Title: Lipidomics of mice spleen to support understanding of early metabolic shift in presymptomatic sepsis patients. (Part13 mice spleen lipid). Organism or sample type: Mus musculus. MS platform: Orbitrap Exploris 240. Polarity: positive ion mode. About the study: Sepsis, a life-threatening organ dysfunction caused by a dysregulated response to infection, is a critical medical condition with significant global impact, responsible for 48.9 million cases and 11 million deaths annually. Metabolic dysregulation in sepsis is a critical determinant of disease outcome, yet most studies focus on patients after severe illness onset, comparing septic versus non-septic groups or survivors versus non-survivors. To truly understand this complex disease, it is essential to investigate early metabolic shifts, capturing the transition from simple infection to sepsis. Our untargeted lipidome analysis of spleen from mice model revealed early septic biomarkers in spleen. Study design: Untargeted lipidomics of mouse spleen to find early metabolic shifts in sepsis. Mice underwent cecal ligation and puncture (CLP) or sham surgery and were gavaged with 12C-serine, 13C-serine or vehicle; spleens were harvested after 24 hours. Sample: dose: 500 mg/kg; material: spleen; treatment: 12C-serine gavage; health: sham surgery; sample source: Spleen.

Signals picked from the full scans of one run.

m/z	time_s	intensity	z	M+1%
1104.171	568	7.3e6	1	92
202.078	570	7.2e6	1	9
818.279	572	4.9e8	1	76
874.342	572	6.2e6	1	74
846.311	572	1.8e7	1	70
927.250	572	1.4e7	1	85
610.184	574	4.3e7	1	58
926.250	574	1.5e7	-	-
954.282	574	6.4e6	1	87
1104.170	584	8.4e6	1	102
792.554	585	1.8e7	1	52
810.601	586	1.2e8	1	51
924.270	586	9.7e6	1	87
786.601	588	3.0e7	1	49
834.220	590	4.5e7	1	74
894.187	591	1.5e8	1	86
936.233	591	1.1e7	1	86
950.249	591	7.9e6	1	92
915.116	591	7.3e6	1	83
922.218	593	3.1e7	1	80
836.616	593	9.4e6	1	53
1012.268	610	1.6e7	1	98
984.237	610	4.0e7	1	92
786.601	611	5.4e7	1	47
1044.204	617	4.2e7	1	98
1100.266	617	7.1e6	1	105
774.253	623	8.8e7	1	74
863.252	624	1.2e7	-	-
1029.319	626	2.6e7	-	-
862.251	626	1.7e7	-	-
864.250	626	1.0e7	1	64
834.220	627	1.9e8	1	79
817.193	627	1.7e7	1	79
1019.217	629	8.8e6	-	-
1021.217	629	9.4e6	1	55
964.252	629	8.4e6	1	79
998.289	630	1.6e9	1	94
1054.351	630	4.5e7	1	102
202.078	630	2.1e7	1	12
359.028	630	7.7e6	1	33
963.252	630	7.7e6	-	-
355.070	630	7.7e6	-	-
299.062	630	7.5e6	-	-
1040.334	630	1.5e7	1	89
1000.178	630	9.2e6	1	59
999.181	630	8.8e6	-	-
1026.320	631	4.4e7	1	98
1030.319	631	1.3e7	1	46
768.554	632	4.9e7	1	49
1020.219	632	8.6e6	-	-
1058.350	632	1.5e7	1	51
764.574	632	7.8e6	1	59
736.543	634	1.5e8	1	53
663.454	634	4.0e7	1	44
680.480	634	2.8e7	1	47
708.512	635	1.6e7	-	-
722.528	635	1.0e7	-	-
709.515	637	8.1e6	1	25
984.237	642	3.3e7	1	94
834.220	655	2.0e7	1	82
720.590	655	1.5e7	1	46
744.554	657	6.8e6	1	42
752.559	661	7.6e6	1	52
670.188	667	8.6e6	1	64
746.606	667	2.3e7	1	47
1044.204	671	1.7e7	1	98
834.220	686	7.6e7	1	79
712.289	686	1.1e7	1	66
1044.204	708	1.2e7	1	98
752.559	717	8.3e6	1	50
984.237	727	2.6e7	1	92
1012.268	729	7.9e6	1	95
908.239	730	8.5e6	1	86
762.601	731	1.1e7	1	49
1044.204	734	1.4e7	1	97
684.203	736	3.8e7	1	67
948.361	753	7.7e6	1	89
892.298	754	3.8e8	1	84
920.329	754	1.3e7	1	83
811.669	754	1.1e7	1	52
788.616	754	9.5e6	1	55
908.238	760	2.1e7	1	88
1040.299	766	1.3e7	1	93
1012.267	767	1.6e7	1	95
1042.299	768	1.2e7	1	62
984.237	783	5.3e7	1	94
908.239	786	7.3e6	1	86
774.253	788	8.8e7	1	73
667.177	788	3.1e7	1	62
757.227	788	2.1e7	1	75
610.541	788	1.1e7	1	35
1102.265	789	6.8e6	-	-
1128.370	791	8.6e7	1	110
1114.351	791	1.9e7	1	104
268.978	791	6.2e6	-	-
1072.308	791	2.5e9	1	103
202.078	791	3.4e7	1	11
1073.461	791	1.9e7	1	81
1095.235	791	1.6e7	1	63
1073.187	791	1.5e7	1	85
